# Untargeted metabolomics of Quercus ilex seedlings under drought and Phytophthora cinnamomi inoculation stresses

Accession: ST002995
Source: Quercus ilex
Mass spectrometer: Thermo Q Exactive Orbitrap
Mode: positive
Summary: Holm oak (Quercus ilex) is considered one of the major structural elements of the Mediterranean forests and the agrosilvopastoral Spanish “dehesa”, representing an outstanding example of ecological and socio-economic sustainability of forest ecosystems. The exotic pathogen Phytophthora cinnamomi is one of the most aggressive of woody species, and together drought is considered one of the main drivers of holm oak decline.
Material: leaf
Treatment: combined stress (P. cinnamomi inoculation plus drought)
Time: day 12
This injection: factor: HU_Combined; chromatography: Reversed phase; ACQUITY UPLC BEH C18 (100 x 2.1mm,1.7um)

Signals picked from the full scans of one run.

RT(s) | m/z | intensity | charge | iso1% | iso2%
3 | 163.9762 | 2.7e7 | - | - | -
5 | 163.9762 | 2.7e7 | - | - | -
6 | 98.9840 | 3.7e7 | - | - | -
8 | 163.9763 | 2.6e7 | - | - | -
12 | 163.9763 | 2.6e7 | - | - | -
16 | 163.9763 | 2.6e7 | - | - | -
20 | 163.9764 | 2.8e7 | - | - | -
23 | 86.9925 | 5.1e7 | - | - | -
23 | 125.0387 | 1.4e7 | - | - | -
24 | 119.0187 | 1.5e9 | - | - | -
24 | 101.0082 | 5.2e8 | - | - | -
24 | 102.9701 | 1.3e8 | - | - | -
24 | 84.9595 | 9.3e7 | - | - | -
24 | 151.0449 | 5.3e7 | - | - | -
24 | 91.0238 | 2.3e7 | - | - | -
24 | 130.9649 | 2.2e7 | - | - | -
24 | 165.0241 | 5.5e7 | - | - | -
24 | 119.0188 | 1.8e9 | 1 | 0 | 15
24 | 133.0344 | 1.0e9 | 1 | 3 | 14
24 | 101.0082 | 8.1e8 | 1 | 2 | 14
24 | 105.0031 | 7.3e8 | 1 | 12 | 15
24 | 86.9926 | 3.4e8 | 1 | 1 | 15
24 | 142.0348 | 2.7e8 | 1 | 4 | 14
24 | 120.0196 | 2.4e8 | 1 | 8 | 3
24 | 147.0136 | 2.0e8 | 1 | 2 | 21
24 | 116.9858 | 1.9e8 | 1 | 3 | 1
24 | 137.0293 | 1.5e8 | 1 | 3 | 17
24 | 132.9980 | 1.4e8 | 1 | 2 | 54
24 | 134.0352 | 1.3e8 | 1 | 9 | 4
24 | 102.0090 | 1.0e8 | 1 | 7 | 3
24 | 106.0039 | 9.8e7 | 1 | 7 | 2
24 | 151.0449 | 7.0e7 | 1 | 3 | 16
24 | 247.0146 | 7.0e7 | 1 | 24 | 24
24 | 200.9728 | 6.4e7 | - | - | -
24 | 120.9806 | 6.2e7 | 1 | 2 | -
24 | 129.0198 | 4.6e7 | 1 | 9 | 4
24 | 87.9933 | 4.3e7 | 1 | 7 | -
24 | 125.9860 | 4.1e7 | 1 | 4 | -
24 | 151.0085 | 3.9e7 | 1 | 3 | 19
24 | 120.0220 | 3.8e7 | - | - | -
24 | 130.9650 | 3.8e7 | 1 | 3 | -
24 | 148.9755 | 3.4e7 | 1 | 3 | -
24 | 230.9659 | 2.9e7 | 1 | 11 | 16
24 | 161.0292 | 2.5e7 | 1 | 4 | 14
24 | 148.0144 | 2.4e7 | 1 | 13 | 7
24 | 162.9910 | 2.2e7 | 1 | 4 | -
24 | 179.0397 | 1.8e7 | 1 | 12 | 13
24 | 133.9988 | 1.8e7 | 1 | 10 | 12
24 | 165.0605 | 1.7e7 | 1 | 5 | 20
24 | 241.9992 | 1.6e7 | 1 | 25 | 27
24 | 182.9620 | 1.4e7 | - | - | -
24 | 143.9966 | 1.4e7 | - | - | -
25 | 128.0191 | 3.4e8 | 1 | 3 | 16
25 | 232.9991 | 2.4e8 | 1 | 24 | 28
25 | 110.0085 | 2.1e8 | 1 | 3 | 11
25 | 218.9834 | 1.9e8 | 1 | 22 | 26
25 | 102.9701 | 1.6e8 | 1 | 2 | 1
25 | 214.9883 | 7.2e7 | 1 | 21 | 30
25 | 216.9503 | 4.9e7 | - | - | -
25 | 87.9933 | 4.5e7 | 1 | 6 | -
25 | 114.9874 | 4.4e7 | 1 | 14 | 2
25 | 143.0355 | 3.3e7 | 1 | 8 | 5
25 | 111.0093 | 2.6e7 | 1 | 7 | 8
25 | 131.9611 | 2.0e7 | - | - | -
25 | 202.9703 | 1.8e7 | 1 | 12 | -
25 | 201.9733 | 1.7e7 | 1 | 4 | 13
25 | 151.0350 | 1.6e7 | 1 | 6 | 17
25 | 146.0296 | 1.6e7 | 1 | 14 | 18
25 | 140.9614 | 1.6e7 | - | - | -
25 | 156.0139 | 1.5e7 | 1 | 6 | 62
25 | 234.9608 | 1.4e7 | 1 | 14 | 17
25 | 84.9595 | 1.2e8 | 1 | 1 | 1
25 | 123.0136 | 8.1e7 | 1 | 13 | 16
25 | 91.0238 | 2.6e7 | 1 | 14 | 15
25 | 138.0301 | 2.0e7 | 1 | 14 | -
26 | 147.1126 | 3.3e7 | 1 | 8 | -
26 | 236.9044 | 1.4e7 | 1 | 13 | 30
26 | 122.9243 | 1.3e8 | - | - | -
26 | 213.0745 | 3.7e7 | 1 | 7 | 8
26 | 320.8658 | 2.8e7 | 1 | 15 | 33
26 | 206.8856 | 2.8e7 | - | - | -
26 | 251.0303 | 1.7e7 | - | - | -
26 | 266.1594 | 1.5e7 | 1 | 10 | -
26 | 190.9116 | 1.4e7 | - | - | -
26 | 292.8449 | 1.3e7 | - | - | -
27 | 290.8469 | 4.0e7 | - | - | -
27 | 274.8730 | 3.6e7 | - | - | -
27 | 208.9722 | 2.6e7 | - | - | -
27 | 104.1067 | 1.9e9 | 1 | 5 | -
28 | 175.1187 | 4.0e8 | 1 | 6 | -
28 | 203.0314 | 3.7e8 | 1 | 7 | 7
28 | 187.0574 | 3.4e8 | 1 | 7 | 1
28 | 171.0163 | 4.7e7 | 1 | 4 | 7
28 | 120.0653 | 4.1e7 | 1 | 12 | -
28 | 155.0424 | 3.2e7 | - | - | -
28 | 266.0917 | 1.7e7 | - | - | -
28 | 337.1711 | 1.4e7 | 1 | 13 | -
28 | 219.0263 | 6.7e8 | 1 | 7 | 7
28 | 203.0524 | 4.4e8 | 1 | 6 | 1
28 | 133.0605 | 4.1e8 | 1 | 4 | 1
28 | 134.0445 | 6.4e7 | 1 | 3 | -
28 | 367.1204 | 5.1e7 | 1 | 13 | 2
28 | 365.0839 | 5.1e7 | 1 | 13 | 6
28 | 249.0367 | 3.9e7 | 1 | 8 | 7
28 | 383.1153 | 3.8e7 | 1 | 14 | -
28 | 189.1342 | 3.2e7 | 1 | 7 | -
28 | 90.0548 | 3.0e7 | 1 | 4 | -
28 | 351.1256 | 2.9e7 | 1 | 15 | -
28 | 233.0627 | 2.5e7 | 1 | 8 | -
28 | 156.0765 | 2.3e7 | 1 | 6 | -
28 | 106.0496 | 2.3e7 | - | - | -
28 | 116.0340 | 2.2e7 | - | - | -
28 | 349.1099 | 2.2e7 | 1 | 14 | -
28 | 279.0472 | 1.6e7 | - | - | -
28 | 87.0551 | 1.5e7 | - | - | -
28 | 148.0601 | 4.5e8 | 1 | 5 | 1
28 | 130.0497 | 2.0e8 | 1 | 5 | -
28 | 147.0762 | 2.0e8 | 1 | 5 | -
28 | 85.0282 | 1.3e8 | 1 | 4 | -
28 | 120.0653 | 1.0e8 | 1 | 5 | -
28 | 381.0787 | 7.9e7 | 1 | 13 | 6
28 | 182.1020 | 5.7e7 | 1 | 6 | -
28 | 295.1132 | 4.5e7 | 1 | 11 | 4
28 | 102.0548 | 2.7e7 | - | - | -
28 | 176.1026 | 2.1e7 | - | - | -
28 | 181.0703 | 1.4e7 | - | - | -
28 | 84.0442 | 1.4e7 | - | - | -
29 | 129.0544 | 5.9e8 | 1 | 0 | 2
29 | 138.0547 | 2.4e8 | 1 | 8 | -
29 | 165.0755 | 1.8e8 | 1 | 7 | 1
29 | 145.0493 | 1.2e8 | 1 | 6 | 1
29 | 263.0522 | 7.9e7 | 1 | 6 | -
29 | 325.1124 | 7.4e7 | 1 | 14 | -
29 | 83.0489 | 6.2e7 | 1 | 6 | -
29 | 329.1436 | 6.2e7 | 1 | 13 | 3
29 | 327.1280 | 4.1e7 | 1 | 13 | -
29 | 198.0969 | 4.0e7 | 1 | 5 | -
29 | 261.0366 | 3.9e7 | 1 | 8 | -
29 | 130.0577 | 3.9e7 | 1 | 3 | 27
29 | 220.0812 | 3.8e7 | 1 | 8 | -
29 | 365.1046 | 3.7e7 | 1 | 13 | -
29 | 310.1128 | 3.3e7 | - | - | -
29 | 163.0597 | 2.9e7 | 1 | 7 | -
29 | 109.0282 | 2.6e7 | 1 | 6 | -
29 | 180.0862 | 2.6e7 | 1 | 6 | -
29 | 282.1179 | 2.5e7 | 1 | 10 | -
29 | 309.1287 | 2.3e7 | 1 | 11 | -
29 | 204.0863 | 2.3e7 | 1 | 9 | -
29 | 166.0529 | 1.9e7 | - | - | -
29 | 143.0812 | 1.9e7 | - | - | -
29 | 134.0809 | 1.6e7 | - | - | -
29 | 127.0388 | 1.7e8 | 1 | 7 | 1
29 | 97.0282 | 6.2e7 | 1 | 6 | -
29 | 286.0917 | 4.6e7 | 1 | 13 | -
29 | 251.0757 | 3.3e7 | 1 | 11 | -
29 | 99.0438 | 2.4e7 | 1 | 6 | -
29 | 176.0914 | 1.6e7 | - | - | -
29 | 307.0421 | 1.5e7 | - | - | -
29 | 126.0659 | 1.5e7 | - | - | -
29 | 146.0809 | 1.4e7 | - | - | -
29 | 291.0682 | 1.3e7 | - | - | -
29 | 246.0604 | 5.8e7 | 1 | 9 | -
29 | 171.0760 | 5.0e7 | 1 | 8 | -
29 | 160.0965 | 3.7e7 | - | - | -
29 | 231.0261 | 2.5e7 | - | - | -
29 | 228.0498 | 1.5e7 | 1 | 9 | -
29 | 116.0704 | 2.1e9 | 1 | 0 | -
29 | 117.0737 | 1.1e8 | 1 | 3 | 5
29 | 140.0816 | 7.1e7 | 1 | 7 | 3
29 | 70.0649 | 2.5e7 | - | - | -
30 | 193.0705 | 6.8e8 | 1 | 8 | 1
30 | 136.0616 | 2.2e8 | 1 | 6 | -
30 | 111.0439 | 1.6e8 | 1 | 2 | -
30 | 157.0493 | 1.5e8 | 1 | 8 | -
30 | 147.0649 | 1.1e8 | 1 | 7 | 1
30 | 175.0598 | 4.6e7 | 1 | 8 | -
30 | 291.0472 | 3.8e7 | 1 | 8 | 3
30 | 229.1543 | 3.8e7 | 1 | 12 | -
30 | 101.0595 | 3.4e7 | 1 | 6 | -
30 | 130.0972 | 3.3e7 | 1 | 6 | 3
30 | 146.0921 | 2.2e7 | - | - | -
30 | 212.1026 | 1.9e7 | - | - | -
30 | 102.1275 | 1.5e7 | - | - | -
30 | 137.0806 | 1.4e7 | - | - | -
30 | 278.1230 | 1.4e7 | 1 | 17 | -
30 | 170.0809 | 2.2e8 | 1 | 9 | 1
30 | 139.0388 | 1.3e8 | 1 | 8 | 1
30 | 95.0489 | 3.5e7 | 1 | 7 | -
30 | 130.0860 | 3.1e7 | 1 | 7 | -
30 | 121.0282 | 1.9e7 | 1 | 7 | -
30 | 332.1335 | 1.5e7 | 1 | 17 | -
30 | 152.0703 | 1.4e7 | - | - | -
30 | 241.1542 | 1.4e7 | 1 | 13 | -
31 | 98.9840 | 8.8e7 | - | - | -
31 | 127.0153 | 4.7e7 | 1 | 2 | -
31 | 291.0841 | 1.5e7 | - | - | -
31 | 319.0784 | 3.6e7 | 1 | 10 | -
31 | 280.1387 | 1.7e7 | 1 | 12 | -
32 | 118.0860 | 1.4e8 | 1 | 6 | -
32 | 174.0758 | 4.6e7 | 1 | 9 | -
33 | 215.0523 | 8.3e7 | 1 | 8 | 1
33 | 210.0969 | 4.8e7 | 1 | 8 | -
35 | 98.9840 | 3.8e7 | - | - | -
35 | 157.0105 | 1.5e7 | 1 | 4 | -
36 | 124.0392 | 1.7e7 | 1 | 8 | -
36 | 130.0497 | 3.4e7 | - | - | -
38 | 130.0497 | 4.1e7 | - | - | -
41 | 182.0810 | 6.6e7 | - | - | -
41 | 98.9841 | 2.9e7 | - | - | -
42 | 170.0810 | 8.0e7 | 1 | 9 | 1
42 | 130.0498 | 4.0e7 | - | - | -
44 | 130.0497 | 4.8e7 | - | - | -
49 | 217.0682 | 2.4e7 | 1 | 8 | 1
50 | 182.0810 | 9.9e7 | 1 | 10 | 1
50 | 165.0545 | 1.4e7 | 1 | 10 | -
51 | 129.0544 | 2.1e7 | - | - | -
52 | 98.9840 | 3.0e7 | - | - | -
52 | 121.0646 | 1.8e7 | 1 | 8 | -
56 | 132.1017 | 3.3e7 | - | - | -
60 | 161.0110 | 1.4e7 | 1 | 5 | 31
60 | 132.1017 | 4.4e7 | - | - | -
62 | 132.1017 | 6.9e7 | 1 | 7 | -
63 | 98.9841 | 2.9e7 | - | - | -
70 | 98.9840 | 3.2e7 | - | - | -
82 | 98.9841 | 2.8e7 | - | - | -
86 | 98.9840 | 3.2e7 | - | - | -
87 | 98.9840 | 3.4e7 | - | - | -
90 | 98.9841 | 3.2e7 | - | - | -
94 | 98.9840 | 3.2e7 | - | - | -
99 | 98.9841 | 2.8e7 | - | - | -
101 | 98.9841 | 2.9e7 | - | - | -
108 | 120.0806 | 3.7e7 | - | - | -
112 | 307.0811 | 4.5e7 | 1 | 16 | 2
112 | 166.0860 | 1.1e8 | 1 | 10 | -
112 | 120.0806 | 3.7e7 | - | - | -
116 | 98.9840 | 3.1e7 | - | - | -
120 | 98.9841 | 3.3e7 | - | - | -
125 | 98.9840 | 3.3e7 | - | - | -
128 | 98.9841 | 3.3e7 | - | - | -
131 | 163.9764 | 1.9e7 | - | - | -
132 | 142.0861 | 1.7e7 | 1 | 7 | -
134 | 98.9840 | 3.3e7 | - | - | -
138 | 98.9841 | 2.8e7 | - | - | -
140 | 98.9841 | 3.0e7 | - | - | -
144 | 98.9841 | 3.1e7 | - | - | -
149 | 98.9840 | 2.9e7 | - | - | -
150 | 158.0810 | 3.7e7 | 1 | 8 | -
158 | 98.9841 | 2.6e7 | - | - | -
167 | 163.9764 | 1.7e7 | - | - | -
174 | 206.0447 | 1.6e7 | 1 | 11 | -
180 | 98.9841 | 2.1e7 | - | - | -
184 | 579.1496 | 7.5e7 | 1 | 32 | 7
184 | 289.0705 | 2.1e7 | 1 | 16 | 2
185 | 98.9841 | 1.9e7 | - | - | -
188 | 205.0969 | 2.0e8 | 1 | 12 | -
188 | 188.0703 | 1.0e8 | 1 | 12 | -
188 | 163.9764 | 1.6e7 | - | - | -
195 | 579.1495 | 1.7e8 | 1 | 32 | 7
200 | 98.9841 | 1.9e7 | - | - | -
200 | 144.0806 | 1.6e7 | 1 | 10 | -
201 | 98.9840 | 2.1e7 | - | - | -
206 | 114.0912 | 4.9e7 | 1 | 7 | -
206 | 98.9840 | 2.0e7 | - | - | -
208 | 139.0386 | 4.0e7 | - | - | -
209 | 123.0436 | 2.2e7 | 1 | 8 | -
210 | 291.0858 | 2.0e9 | 1 | 16 | 2
210 | 139.0387 | 9.0e7 | 1 | 8 | 1
210 | 313.0676 | 2.6e7 | 1 | 16 | 2
210 | 306.0966 | 2.3e7 | 1 | 18 | 2
210 | 311.0521 | 2.1e7 | 1 | 18 | 1
210 | 334.1280 | 4.7e7 | 1 | 19 | 2
210 | 289.0704 | 4.2e7 | 1 | 15 | 31
211 | 339.1069 | 1.4e7 | 1 | 18 | 3
212 | 147.0438 | 2.6e7 | 1 | 9 | -
212 | 465.1572 | 1.5e7 | 1 | 18 | 4
213 | 98.9840 | 1.8e7 | - | - | -
216 | 98.9840 | 2.0e7 | - | - | -
220 | 98.9840 | 2.1e7 | - | - | -
223 | 98.9840 | 2.0e7 | - | - | -
224 | 130.1589 | 2.9e7 | 1 | 8 | -
225 | 221.0782 | 1.9e7 | 1 | 10 | -
226 | 190.0495 | 1.2e8 | 1 | 11 | -
227 | 209.1534 | 2.5e7 | 1 | 14 | -
227 | 579.1489 | 1.8e7 | 1 | 33 | 8
232 | 98.9840 | 1.9e7 | - | - | -
234 | 209.1534 | 2.6e7 | 1 | 13 | -
234 | 135.1166 | 1.7e7 | 1 | 11 | -
234 | 211.1302 | 1.6e7 | 1 | 11 | -
234 | 153.1272 | 2.4e7 | 1 | 11 | -
239 | 199.0576 | 3.3e7 | 1 | 7 | 1
241 | 153.1272 | 1.7e7 | 1 | 11 | -
241 | 360.1438 | 1.4e7 | 1 | 22 | 3
242 | 281.0993 | 1.4e7 | 1 | 13 | 1
242 | 386.1595 | 2.8e7 | 1 | 23 | 3
242 | 479.1729 | 1.4e7 | 1 | 20 | 4
246 | 209.1146 | 2.4e7 | 1 | 11 | -
247 | 386.1594 | 7.7e7 | 1 | 23 | 3
248 | 302.1232 | 1.7e7 | 1 | 14 | 2
249 | 403.1571 | 5.9e7 | 1 | 17 | 3
249 | 398.2017 | 2.1e7 | 1 | 17 | 3
249 | 197.0807 | 1.4e7 | 1 | 11 | -
252 | 349.1255 | 2.5e7 | 1 | 16 | 3
252 | 344.1701 | 1.9e7 | 1 | 17 | 3
252 | 579.1496 | 4.8e7 | 1 | 33 | 7
253 | 409.1601 | 1.7e7 | 1 | 21 | 3
254 | 509.1838 | 8.4e7 | 1 | 21 | 5
254 | 487.2015 | 1.6e7 | 1 | 22 | 5
255 | 209.1534 | 7.0e7 | 1 | 14 | 1
255 | 290.2323 | 1.6e7 | 1 | 17 | 1
255 | 267.1564 | 1.6e7 | 1 | 14 | -
257 | 291.0860 | 3.1e7 | 1 | 16 | 2
259 | 375.1258 | 7.6e7 | 1 | 16 | 3
259 | 370.1704 | 1.8e7 | 1 | 14 | 3
259 | 116.9857 | 1.4e7 | - | - | -
261 | 479.1730 | 1.2e8 | 1 | 19 | 4
261 | 403.1569 | 1.8e7 | 1 | 17 | 3
261 | 457.1909 | 1.6e7 | 1 | 20 | 3
261 | 398.2015 | 1.6e7 | 1 | 19 | 3
261 | 474.2174 | 1.3e7 | 1 | 20 | 4
263 | 209.1533 | 7.7e7 | 1 | 14 | 1
263 | 429.2090 | 2.9e7 | 1 | 21 | 3
265 | 227.0911 | 3.9e7 | 1 | 12 | 1
265 | 521.1835 | 2.6e7 | 1 | 20 | 4
265 | 249.0730 | 1.7e7 | 1 | 12 | -
268 | 116.9857 | 1.5e7 | - | - | -
270 | 351.1047 | 1.6e7 | 1 | 17 | 3
271 | 371.1670 | 1.8e7 | 1 | 17 | 2
272 | 375.1259 | 2.9e7 | 1 | 15 | 3
273 | 493.1889 | 6.4e7 | 1 | 21 | 4
273 | 189.1272 | 1.3e7 | 1 | 13 | -
276 | 227.1251 | 3.0e7 | 1 | 11 | 1
276 | 225.1483 | 1.9e7 | 1 | 13 | -
278 | 279.1200 | 9.3e7 | 1 | 14 | 1
278 | 257.1381 | 3.9e7 | 1 | 15 | 1
279 | 209.1146 | 1.6e7 | 1 | 10 | -
280 | 227.1251 | 3.7e7 | 1 | 10 | 1
280 | 116.9857 | 1.7e7 | - | - | -
281 | 183.0649 | 1.8e7 | 1 | 10 | -
281 | 387.2008 | 1.8e7 | 1 | 20 | 3
283 | 267.1564 | 6.1e7 | 1 | 14 | 1
283 | 167.1428 | 1.6e7 | 1 | 11 | -
283 | 151.1115 | 1.4e7 | 1 | 12 | -
283 | 209.1533 | 5.0e8 | 1 | 14 | 1
283 | 471.1832 | 6.3e7 | 1 | 22 | 4
283 | 409.1828 | 4.9e7 | 1 | 21 | 4
283 | 262.2009 | 2.0e7 | 1 | 14 | -
283 | 191.1427 | 1.6e7 | 1 | 15 | 3
283 | 287.1485 | 1.5e7 | 1 | 15 | -
283 | 189.1271 | 1.4e8 | 1 | 14 | 1
283 | 207.1378 | 6.2e7 | 1 | 14 | 5
283 | 225.1482 | 3.5e7 | 1 | 13 | -
283 | 463.1779 | 1.7e7 | 1 | 22 | -
284 | 303.0131 | 1.5e7 | 1 | 17 | 3
286 | 116.9857 | 1.8e7 | - | - | -
287 | 197.0806 | 1.4e7 | 1 | 11 | -
288 | 493.1887 | 1.2e8 | 1 | 21 | 5
289 | 209.1146 | 3.6e7 | 1 | 10 | -
289 | 116.9857 | 1.8e7 | - | - | -
291 | 137.0959 | 3.0e7 | 1 | 9 | -
291 | 409.1828 | 2.9e7 | 1 | 19 | 2
291 | 387.2008 | 2.2e7 | 1 | 20 | 3
291 | 207.1377 | 2.1e7 | 1 | 14 | -
291 | 227.1275 | 1.9e7 | 1 | 12 | -
291 | 249.1094 | 1.8e7 | 1 | 13 | -
292 | 185.0806 | 3.5e7 | 1 | 9 | -
292 | 225.1482 | 1.8e7 | 1 | 14 | -
292 | 463.1778 | 1.6e7 | 1 | 19 | 4
294 | 229.0856 | 4.5e7 | 1 | 16 | 1
297 | 213.1118 | 8.1e7 | 1 | 12 | 1
297 | 235.0937 | 5.2e7 | 1 | 12 | 1
297 | 116.9857 | 1.9e7 | - | - | -
298 | 215.1751 | 3.1e7 | 1 | 12 | -
298 | 237.1570 | 2.6e7 | 1 | 12 | 1
299 | 209.1145 | 4.8e7 | 1 | 11 | -
299 | 151.1115 | 1.5e7 | 1 | 12 | -
300 | 419.1518 | 2.2e7 | 1 | 17 | 3
302 | 291.0972 | 3.4e7 | 1 | 15 | 2
302 | 116.9857 | 2.0e7 | - | - | -
303 | 249.1117 | 1.4e7 | 1 | 15 | -
304 | 309.1304 | 3.4e7 | 1 | 16 | 2
304 | 113.0594 | 1.4e7 | 1 | 8 | -
305 | 207.1376 | 9.3e8 | 1 | 14 | 1
305 | 247.1301 | 3.5e8 | 1 | 14 | 1
305 | 149.0959 | 6.3e7 | 1 | 12 | -
305 | 135.1166 | 5.7e7 | 1 | 10 | -
305 | 161.1322 | 5.2e7 | 1 | 12 | 1
305 | 163.1114 | 4.9e7 | 1 | 12 | -
305 | 189.1270 | 4.5e7 | 1 | 13 | 1
305 | 449.2889 | 3.6e7 | 1 | 32 | 5
305 | 119.0853 | 2.5e7 | 1 | 10 | -
305 | 123.0801 | 2.0e7 | 1 | 9 | -
305 | 95.0853 | 2.0e7 | 1 | 7 | -
305 | 179.1426 | 1.8e7 | 1 | 12 | -
305 | 187.0726 | 1.8e7 | 1 | 11 | -
305 | 165.1270 | 1.5e7 | 1 | 12 | -
305 | 317.1378 | 1.4e7 | 1 | 20 | -
306 | 225.1481 | 3.5e7 | 1 | 14 | 1
306 | 107.0489 | 1.8e7 | 1 | 10 | -
307 | 213.0729 | 2.4e8 | 1 | 9 | 1
307 | 191.0910 | 1.9e7 | 1 | 8 | -
